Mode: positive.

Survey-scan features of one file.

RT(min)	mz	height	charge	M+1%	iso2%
1.07	134.045	8.1e0	-	-	-
1.07	157.023	2.5e1	-	-	-
1.07	102.093	1.6e1	-	-	-
1.08	277.041	3.0e1	-	-	-
1.08	543.142	2.5e1	-	-	-
1.10	321.973	2.5e1	-	-	-
1.10	531.081	1.5e1	-	-	-
1.11	286.925	1.2e1	-	-	-
1.11	158.966	9.1e0	-	-	-
1.12	277.037	3.0e1	-	-	-
1.12	231.969	1.8e1	-	-	-
1.13	147.087	1.1e1	-	-	-
1.13	275.011	7.1e0	-	-	-
1.14	325.052	3.6e1	-	-	-
1.14	118.088	3.5e1	-	-	-
1.14	110.014	6.1e0	-	-	-
1.15	348.085	3.1e1	-	-	-
1.15	275.998	1.8e1	-	-	-
1.15	111.049	6.2e0	-	-	-
1.17	147.080	1.3e1	-	-	-
1.17	495.024	1.2e1	-	-	-
1.17	185.953	1.1e1	-	-	-
1.17	378.973	7.1e0	-	-	-
1.17	171.030	3.1e0	-	-	-
1.18	161.988	4.1e0	-	-	-
1.19	229.990	9.1e0	-	-	-
1.19	173.019	4.1e0	-	-	-
1.20	145.063	6.1e0	-	-	-
1.23	102.094	2.5e1	-	-	-
1.23	335.086	5.1e0	-	-	-
1.23	277.109	2.9e1	-	-	-
1.23	264.035	9.6e0	-	-	-
1.24	179.078	8.1e0	-	-	-
1.24	363.013	6.1e0	-	-	-
1.25	130.056	2.1e1	-	-	-
1.26	113.972	2.7e1	-	-	-
1.26	152.060	2.4e1	-	-	-
1.26	276.003	2.0e1	-	-	-
1.26	107.077	5.1e0	-	-	-
1.26	128.075	4.1e0	-	-	-
1.26	102.066	4.1e0	-	-	-
1.26	171.155	4.1e0	-	-	-
1.27	115.971	7.1e0	-	-	-
1.28	101.025	1.0e1	-	-	-
1.29	169.999	1.4e1	-	-	-
1.29	118.944	6.1e0	-	-	-
1.29	245.010	5.1e0	-	-	-
1.29	145.964	1.5e1	-	-	-
1.29	217.962	1.1e1	-	-	-
1.30	136.068	4.0e1	-	-	-
1.30	115.047	1.9e1	-	-	-
1.30	147.077	9.8e0	-	-	-
1.30	153.076	6.1e0	-	-	-
1.31	130.096	2.3e1	-	-	-
1.33	185.953	1.7e1	-	-	-
1.33	124.042	1.6e1	-	-	-
1.34	322.094	1.7e1	-	-	-
1.34	152.066	1.3e1	-	-	-
1.34	158.016	4.1e0	-	-	-
1.34	148.071	1.5e1	-	-	-
1.34	128.035	4.7e0	-	-	-
1.34	195.949	4.1e0	-	-	-
1.35	186.962	8.1e0	-	-	-
1.35	174.040	6.1e0	-	-	-
1.36	243.000	3.0e1	-	-	-
1.36	130.973	2.1e1	-	-	-
1.36	117.940	1.3e1	-	-	-
1.37	227.945	5.1e0	-	-	-
1.38	263.024	2.1e1	-	-	-
1.38	244.987	9.1e0	-	-	-
1.39	285.969	1.5e1	-	-	-
1.39	291.968	5.1e0	-	-	-
1.40	381.084	2.4e1	-	-	-
1.40	185.952	2.2e1	-	-	-
1.40	117.945	1.0e1	-	-	-
1.40	202.951	7.1e0	-	-	-
1.40	302.975	9.1e0	-	-	-
1.41	413.961	7.1e0	-	-	-
1.41	438.019	4.1e0	-	-	-
1.42	303.985	1.2e1	-	-	-
1.42	152.058	9.1e0	-	-	-
1.42	417.966	6.1e0	-	-	-
1.42	127.043	6.1e0	-	-	-
1.43	155.010	2.4e1	-	-	-
1.44	348.074	2.4e1	-	-	-
1.44	104.057	2.3e1	-	-	-
1.44	131.039	4.1e0	-	-	-
1.45	128.957	1.7e1	-	-	-
1.45	179.080	4.1e0	-	-	-
1.45	155.013	2.0e1	-	-	-
1.47	113.026	2.9e1	-	-	-
1.47	187.031	1.4e1	-	-	-
1.48	113.030	4.0e1	-	-	-
1.48	227.026	2.2e1	-	-	-
1.48	464.990	1.1e1	-	-	-
1.48	454.994	6.9e0	-	-	-
1.49	442.997	2.8e1	-	-	-
1.49	431.957	1.1e1	-	-	-
1.50	175.031	4.2e1	-	-	-
1.50	287.985	3.8e1	-	-	-
